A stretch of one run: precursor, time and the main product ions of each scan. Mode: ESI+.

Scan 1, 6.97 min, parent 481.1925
401.234 : 100
481.192 : 50
402.243 : 24
403.233 : 19
283.174 : 19
375.219 : 15
479.332 : 14
479.290 : 13
465.335 : 11
331.196 : 10
479.398 : 8
423.316 : 8
197.087 : 8
399.232 : 7
193.069 : 6
278.101 : 6
205.025 : 6
276.188 : 6

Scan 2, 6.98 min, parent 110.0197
87.004 : 100
77.998 : 44
99.012 : 41
100.940 : 36

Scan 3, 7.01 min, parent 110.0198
99.011 : 100
90.950 : 69

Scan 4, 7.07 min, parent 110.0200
87.005 : 100
99.011 : 75
97.932 : 59
96.004 : 23
96.858 : 20

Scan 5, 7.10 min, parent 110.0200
87.004 : 100
90.950 : 26
102.083 : 25
86.005 : 22
90.011 : 18
99.014 : 18
90.053 : 15
99.952 : 12
87.067 : 5

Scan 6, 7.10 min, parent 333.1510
331.223 : 100
333.151 : 97
324.174 : 13
224.023 : 12
233.030 : 10
331.158 : 10
97.100 : 10
240.116 : 9
313.279 : 9
239.232 : 9
149.063 : 9
98.953 : 9
227.051 : 9
199.205 : 8
107.084 : 8
278.098 : 8
277.139 : 8
295.113 : 7

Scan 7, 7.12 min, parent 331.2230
331.224 : 100
313.271 : 22
239.239 : 12
123.115 : 5
240.242 : 5
221.224 : 5
95.085 : 4
314.277 : 4
81.068 : 3
97.099 : 2
257.246 : 2
109.106 : 2
149.059 : 2
205.076 : 2
311.000 : 2
103.071 : 2
215.175 : 2
139.155 : 2

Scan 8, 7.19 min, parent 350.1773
327.162 : 100
328.162 : 17
307.135 : 15
309.153 : 8
325.151 : 7
350.178 : 5
348.258 : 4
326.150 : 3
329.168 : 3
305.123 : 3
193.066 : 3
227.045 : 3
243.068 : 2
323.132 : 2
215.035 : 2
219.090 : 2
161.004 : 1
235.038 : 1

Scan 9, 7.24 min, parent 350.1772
327.160 : 100
313.273 : 26
328.164 : 17
331.283 : 14
239.236 : 10
314.276 : 7
215.036 : 6
350.179 : 5
332.285 : 5
240.241 : 4
309.147 : 3
325.166 : 3
307.135 : 3
151.024 : 3
219.079 : 3
329.166 : 2
261.130 : 2
179.049 : 2

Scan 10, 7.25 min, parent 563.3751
327.161 : 100
563.374 : 62
328.165 : 23
281.246 : 22
309.151 : 20
307.133 : 15
325.157 : 8
282.248 : 5
329.163 : 5
561.380 : 5
310.155 : 5
561.350 : 4
179.051 : 4
253.066 : 4
326.162 : 3
197.026 : 3
229.060 : 3
311.158 : 2

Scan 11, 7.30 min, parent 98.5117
87.003 : 100
90.949 : 35
96.005 : 19
81.933 : 16

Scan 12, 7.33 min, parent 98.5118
87.002 : 100
96.008 : 27
86.002 : 16
90.947 : 13
77.995 : 10

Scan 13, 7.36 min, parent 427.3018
427.303 : 100
384.193 : 17
385.194 : 8
386.203 : 1
272.064 : 1
369.298 : 1
425.284 : 1
402.205 : 1
193.081 : 1
393.341 : 1
333.172 : 1
188.131 : 1
185.122 : 1
366.303 : 1
177.129 : 1
141.015 : 1
409.326 : 1
127.071 : 1

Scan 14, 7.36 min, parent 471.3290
471.330 : 100
468.435 : 13
469.446 : 12
469.399 : 6
469.355 : 6
232.075 : 5
311.292 : 5
369.359 : 4
188.109 : 3
451.342 : 3
312.304 : 3
191.179 : 3
187.153 : 3
335.171 : 3
391.250 : 3
333.145 : 3
413.327 : 3
193.123 : 2

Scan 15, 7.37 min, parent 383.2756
383.275 : 100
272.066 : 29
273.064 : 7
381.331 : 4
381.194 : 4
381.266 : 4
156.983 : 4
127.076 : 3
251.094 : 3
251.006 : 3
134.104 : 3
319.068 : 3
195.083 : 3
355.169 : 2
121.098 : 2
241.072 : 2
326.283 : 2
381.309 : 2

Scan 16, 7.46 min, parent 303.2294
303.228 : 100
107.069 : 50
267.033 : 11
198.872 : 10
257.958 : 8
165.089 : 7
301.241 : 6
301.142 : 5
287.235 : 3

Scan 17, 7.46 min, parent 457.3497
411.223 : 100
99.079 : 87
123.042 : 75
178.106 : 68
89.057 : 67
283.261 : 62
401.162 : 61
423.305 : 59
93.071 : 56
349.140 : 55
455.325 : 50
109.103 : 49
441.375 : 49
133.082 : 46
361.348 : 46
415.241 : 46
193.082 : 46
287.164 : 45

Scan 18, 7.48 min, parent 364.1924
341.176 : 100
342.179 : 31
215.036 : 10
321.152 : 8
343.171 : 7
339.175 : 7
319.155 : 5
179.050 : 5
235.113 : 5
231.087 : 4
151.100 : 4
323.155 : 3
271.108 : 3
163.111 : 3
318.165 : 3
321.236 : 3
337.167 : 3
191.050 : 3

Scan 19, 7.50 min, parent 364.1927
341.177 : 100
342.185 : 16
323.168 : 9
339.178 : 8
179.052 : 5
324.163 : 5
343.179 : 4
347.166 : 4
178.039 : 4
316.241 : 4
345.309 : 4
97.101 : 4
167.061 : 4
362.273 : 4
321.163 : 3
127.147 : 3
141.161 : 3
315.104 : 3

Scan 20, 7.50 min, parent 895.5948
895.593 : 100
283.263 : 2
892.654 : 2
891.647 : 2
353.175 : 1
893.550 : 1
354.175 : 1
893.504 : 1
614.427 : 1
615.398 : 1
147.124 : 1
235.166 : 1
696.426 : 1
167.110 : 1
683.429 : 1
239.156 : 1
595.269 : 1
616.406 : 1

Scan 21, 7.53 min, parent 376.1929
353.177 : 100
354.180 : 37
179.020 : 15
355.186 : 13
165.034 : 11
352.198 : 11
170.973 : 10
163.112 : 9
205.018 : 8
163.021 : 8
205.066 : 8
333.145 : 8
374.276 : 7
181.054 : 7
337.166 : 7
262.121 : 7
185.990 : 7
214.098 : 7

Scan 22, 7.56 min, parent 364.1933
341.178 : 100
342.175 : 17
323.161 : 9
151.020 : 5
321.153 : 5
215.035 : 5
193.069 : 5
197.022 : 4
221.111 : 4
152.024 : 4
187.009 : 4
339.157 : 4
245.119 : 3
319.136 : 3
322.154 : 3
271.109 : 3
362.200 : 3
185.058 : 3

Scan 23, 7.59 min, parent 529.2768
529.281 : 100
527.346 : 24
321.238 : 18
255.163 : 17
527.408 : 14
286.170 : 13
355.123 : 13
272.073 : 12
313.277 : 12
192.184 : 12
149.096 : 11
510.360 : 11
155.105 : 11
248.136 : 10
275.153 : 10
282.195 : 10
526.349 : 10
107.048 : 10

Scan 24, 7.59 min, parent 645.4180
645.424 : 100
643.436 : 15
643.482 : 11
365.265 : 8
125.106 : 7
425.385 : 7
587.410 : 7
247.169 : 7
389.178 : 7
333.243 : 7
337.108 : 6
343.216 : 6
491.331 : 6
642.488 : 6
223.124 : 6
331.175 : 6
184.072 : 6
259.058 : 6

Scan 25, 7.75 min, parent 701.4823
701.483 : 100
699.438 : 9
603.438 : 8
699.509 : 6
604.443 : 5
385.236 : 4
253.137 : 4
125.081 : 4
235.156 : 3
204.117 : 3
283.112 : 3
367.185 : 3
585.425 : 3
569.260 : 3
297.281 : 3
259.024 : 3
310.160 : 3
439.359 : 3

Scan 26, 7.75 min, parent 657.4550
657.456 : 100
655.354 : 2
655.461 : 2
435.316 : 1
655.420 : 1
355.195 : 1
375.196 : 1
447.221 : 1
310.283 : 1
175.151 : 1
297.208 : 1
621.406 : 1
363.174 : 1
361.178 : 1
349.214 : 1
187.008 : 1
402.301 : 1
337.184 : 1

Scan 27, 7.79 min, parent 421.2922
421.289 : 100
355.190 : 15
419.125 : 6
419.283 : 5
356.191 : 5
123.114 : 4
335.153 : 3
226.179 : 3
357.198 : 3
352.165 : 3
223.037 : 2
149.028 : 2
378.200 : 2
185.130 : 2
405.288 : 2
333.203 : 2
338.190 : 2
178.083 : 2

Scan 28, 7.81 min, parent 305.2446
305.244 : 100
171.015 : 5
89.063 : 3
239.112 : 3
95.083 : 3
223.109 : 2
97.066 : 2
265.254 : 2
249.139 : 1
93.068 : 1
303.233 : 1

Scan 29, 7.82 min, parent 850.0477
808.004 : 100
850.049 : 48
809.002 : 14
675.987 : 7
439.347 : 7
847.517 : 6
249.144 : 5
847.609 : 5
583.990 : 4
317.938 : 4
848.527 : 4
236.962 : 4
563.958 : 4
431.952 : 4
415.244 : 4
460.985 : 4
449.312 : 4
347.190 : 3

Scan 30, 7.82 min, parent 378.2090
355.191 : 100
356.198 : 25
335.163 : 16
357.197 : 10
179.050 : 5
167.045 : 4
217.014 : 4
339.173 : 4
271.100 : 3
155.019 : 3
283.107 : 3
354.185 : 3
351.166 : 3
234.150 : 3
231.134 : 3
223.040 : 3
319.181 : 3
336.334 : 3

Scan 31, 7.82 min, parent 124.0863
124.086 : 100
105.955 : 7

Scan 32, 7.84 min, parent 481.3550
481.353 : 100
479.338 : 5
465.356 : 4
207.104 : 2
149.137 : 2
383.226 : 2
208.100 : 2
229.149 : 2
169.052 : 2
221.185 : 2
464.398 : 2
227.122 : 2
395.277 : 2
443.359 : 2
205.199 : 2
235.169 : 2
267.129 : 2
353.316 : 2

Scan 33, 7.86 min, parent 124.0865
124.086 : 100
123.963 : 22
123.118 : 6
123.089 : 4
124.036 : 4

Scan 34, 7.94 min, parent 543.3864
543.389 : 100
485.385 : 10
541.283 : 8
541.341 : 8
299.176 : 8
293.176 : 8
317.173 : 8
525.390 : 7
253.249 : 7
95.051 : 7
365.163 : 7
247.172 : 6
159.118 : 6
205.078 : 6
245.135 : 6
445.274 : 6
226.107 : 6
267.265 : 6

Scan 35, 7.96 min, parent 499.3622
499.359 : 100
497.355 : 41
381.274 : 20
175.153 : 8
440.330 : 8
269.142 : 7
439.317 : 7
193.081 : 7
233.155 : 7
473.256 : 7
321.320 : 7
159.114 : 6
95.084 : 6
382.261 : 6
367.202 : 6
382.293 : 6
229.161 : 5
480.442 : 5

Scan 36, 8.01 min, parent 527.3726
527.366 : 100
507.426 : 79
311.290 : 65
151.109 : 61
525.336 : 52
525.376 : 50
118.084 : 48
192.120 : 46
345.201 : 41
196.092 : 37
279.052 : 35
224.054 : 34
524.434 : 33
211.205 : 32
93.067 : 31
457.268 : 31
189.169 : 29
233.138 : 29

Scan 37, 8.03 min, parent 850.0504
807.998 : 100
850.042 : 32
809.010 : 22
847.539 : 18
361.244 : 11
230.924 : 10
791.534 : 10
693.977 : 9
695.990 : 9
675.978 : 8
544.974 : 8
419.327 : 7
429.258 : 7
677.008 : 7
247.183 : 7
437.330 : 6
225.184 : 6
239.240 : 6

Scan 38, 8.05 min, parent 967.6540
967.656 : 100
964.602 : 6
181.083 : 4
263.161 : 4
297.232 : 4
507.370 : 4
408.093 : 4
364.090 : 4
832.551 : 4
329.105 : 3
351.205 : 3
510.272 : 3
325.228 : 3
707.407 : 3
387.188 : 3
361.227 : 3
716.341 : 3
804.318 : 3

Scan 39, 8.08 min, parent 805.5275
805.524 : 100
803.519 : 14
244.082 : 10
242.283 : 8
283.167 : 7
493.332 : 7
680.465 : 7
110.031 : 7
241.089 : 6
359.166 : 6
467.272 : 6
291.228 : 6
201.090 : 6
309.128 : 6
314.060 : 6
295.159 : 6
367.190 : 5
268.227 : 5

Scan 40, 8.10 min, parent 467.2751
467.274 : 100
465.363 : 14
249.190 : 11
321.255 : 10
452.375 : 9
189.165 : 9
464.347 : 9
139.079 : 9
391.336 : 7
313.210 : 7
236.175 : 7
264.129 : 7
135.114 : 6
221.187 : 6
163.111 : 6
167.102 : 6
187.156 : 6
93.069 : 6

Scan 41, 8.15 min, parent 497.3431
497.347 : 100
495.353 : 40
494.457 : 10
459.324 : 8
280.270 : 8
179.110 : 7
239.261 : 7
479.411 : 6
303.085 : 6
267.234 : 6
273.165 : 5
475.404 : 5
138.102 : 5
159.112 : 5
145.109 : 5
123.113 : 5
225.104 : 5
294.271 : 5

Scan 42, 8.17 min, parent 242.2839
242.281 : 100
165.093 : 13
205.190 : 11
96.091 : 11
137.091 : 10
207.140 : 9
209.199 : 9
135.112 : 8
209.121 : 7
223.124 : 7
174.071 : 7
150.143 : 6

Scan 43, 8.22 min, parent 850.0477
807.998 : 100
850.048 : 38
675.987 : 16
809.011 : 10
847.580 : 9
847.528 : 9
848.513 : 8
319.936 : 6
115.078 : 6
565.442 : 6
243.940 : 5
504.404 : 5
490.338 : 5
705.437 : 5
155.978 : 5
293.219 : 5
472.004 : 5
359.949 : 5

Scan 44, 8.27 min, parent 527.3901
527.393 : 100
177.163 : 5
191.107 : 4
335.260 : 4
162.129 : 3
507.409 : 3
216.050 : 3
251.130 : 3
175.102 : 3
205.192 : 3
283.234 : 3
283.263 : 3
205.120 : 3
135.114 : 3
216.977 : 3
511.388 : 2
525.445 : 2
111.082 : 2

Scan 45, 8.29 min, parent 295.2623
263.234 : 100
245.228 : 87
97.099 : 41
213.185 : 40
249.218 : 34
246.228 : 34
123.115 : 30
193.157 : 29
185.160 : 25
203.180 : 23
225.179 : 21
125.131 : 21
137.095 : 19
175.149 : 19
170.117 : 19
293.249 : 19
293.215 : 18
167.143 : 18

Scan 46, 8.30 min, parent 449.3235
449.318 : 100
447.320 : 29
193.122 : 20
159.107 : 19
183.172 : 19
110.069 : 17
393.112 : 16
446.247 : 15
309.274 : 15
225.100 : 14
265.138 : 14
366.859 : 14
409.125 : 13
245.218 : 12
251.121 : 12
383.230 : 12
137.121 : 11
197.156 : 11

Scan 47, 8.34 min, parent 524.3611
524.360 : 100
509.385 : 34
273.168 : 32
311.258 : 24
173.147 : 20
521.377 : 19
115.108 : 12
116.115 : 10
312.258 : 10
489.357 : 10
107.089 : 9
231.192 : 9
268.131 : 9
142.169 : 9
174.157 : 8
522.686 : 8
422.255 : 8
254.194 : 8

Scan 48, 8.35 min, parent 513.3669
173.152 : 100
117.091 : 81
115.113 : 41
233.173 : 37
175.134 : 27
231.195 : 22
291.214 : 16
289.233 : 15
115.077 : 15
311.222 : 14
214.155 : 13
185.133 : 11
177.112 : 11
81.031 : 10
174.158 : 8
510.842 : 8
369.266 : 8
116.114 : 7

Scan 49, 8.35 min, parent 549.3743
549.372 : 100
547.393 : 15
239.125 : 13
405.326 : 8
124.088 : 6
166.941 : 6
151.111 : 6
125.132 : 5
249.144 : 5
547.344 : 5
169.073 : 5
177.120 : 5
378.272 : 5
311.134 : 5
211.112 : 4
240.128 : 4
283.227 : 4
237.112 : 4

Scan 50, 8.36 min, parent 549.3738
549.379 : 100
547.417 : 15
547.388 : 13
239.141 : 13
507.261 : 9
195.130 : 9
326.282 : 9
210.054 : 8
297.168 : 8
347.177 : 8
275.166 : 8
157.079 : 8
173.141 : 7
223.101 : 7
207.099 : 7
330.128 : 7
161.040 : 7
254.150 : 7

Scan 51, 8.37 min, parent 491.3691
491.366 : 100
235.128 : 80
489.345 : 29
431.388 : 27
168.113 : 15
373.249 : 13
85.102 : 13
137.096 : 12
281.135 : 12
347.312 : 12
489.214 : 12
97.100 : 12
183.097 : 12
359.291 : 12
101.053 : 11
447.258 : 11
377.081 : 11
236.128 : 10

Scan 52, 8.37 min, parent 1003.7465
173.153 : 100
115.110 : 39
231.198 : 37
1003.746 : 21
232.199 : 19
999.699 : 19
249.206 : 17
250.208 : 16
289.236 : 13
1001.699 : 12
407.299 : 11
149.101 : 10
290.252 : 9
291.211 : 9
236.193 : 8
251.186 : 8
461.246 : 8
995.037 : 8

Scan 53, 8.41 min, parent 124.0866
124.086 : 100
83.062 : 1

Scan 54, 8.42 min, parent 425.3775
423.222 : 100
141.099 : 91
366.221 : 89
95.084 : 86
199.200 : 77
406.392 : 73
149.144 : 72
119.088 : 70
219.208 : 70
174.148 : 69
247.207 : 65
223.090 : 63
423.386 : 62
137.132 : 61
123.041 : 59
379.306 : 59
254.187 : 55
285.252 : 55

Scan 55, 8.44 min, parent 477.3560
477.351 : 100
111.113 : 12
90.093 : 11
474.386 : 10
475.412 : 10
475.344 : 9
151.073 : 9
225.188 : 9
441.390 : 9
475.310 : 8
239.105 : 8
231.149 : 8
281.094 : 8
189.132 : 8
212.982 : 7
475.275 : 7
360.318 : 7
383.260 : 7

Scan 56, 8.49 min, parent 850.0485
808.005 : 100
457.292 : 95
458.292 : 34
850.044 : 32
809.014 : 21
359.947 : 11
225.115 : 8
299.929 : 8
675.999 : 8
583.959 : 7
125.061 : 6
543.959 : 6
471.959 : 6
413.265 : 6
565.319 : 6
365.279 : 6
563.976 : 6
191.096 : 5

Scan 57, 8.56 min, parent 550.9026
173.153 : 100
115.112 : 70
231.198 : 22
81.032 : 14
429.284 : 13
549.403 : 13
289.239 : 12
369.261 : 10
542.394 : 10
117.090 : 9
272.191 : 9
334.280 : 8
371.239 : 8
244.169 : 8
447.281 : 8
191.166 : 8
491.198 : 8
303.141 : 7

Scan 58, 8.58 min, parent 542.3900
115.112 : 100
173.156 : 85
117.090 : 63
233.176 : 62
231.194 : 58
175.131 : 47
116.115 : 27
249.207 : 26
81.029 : 24
487.323 : 24
429.289 : 20
174.159 : 19
310.239 : 19
291.216 : 16
255.156 : 15
445.321 : 15
115.078 : 15
523.430 : 15

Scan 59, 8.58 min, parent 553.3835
553.381 : 100
551.397 : 44
115.112 : 30
117.090 : 29
534.491 : 26
173.153 : 23
297.081 : 22
218.130 : 20
551.435 : 19
214.156 : 18
429.284 : 18
223.094 : 18
521.225 : 18
372.099 : 17
509.380 : 17
551.540 : 16
550.190 : 15
267.160 : 15

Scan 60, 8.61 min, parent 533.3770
533.380 : 100
298.272 : 13
531.368 : 13
531.405 : 12
513.298 : 11
280.267 : 10
296.258 : 10
242.186 : 10
282.276 : 9
255.177 : 9
115.113 : 8
238.229 : 8
129.105 : 8
295.220 : 8
197.078 : 7
170.120 : 7
499.477 : 7
260.222 : 7

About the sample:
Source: Homo sapiens
Instrument: maXis
Preparation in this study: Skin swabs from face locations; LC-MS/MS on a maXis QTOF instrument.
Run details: treatment: no cleanser (washout, water only); time: end of washout, week 4; material: facial skin swab
Dataset: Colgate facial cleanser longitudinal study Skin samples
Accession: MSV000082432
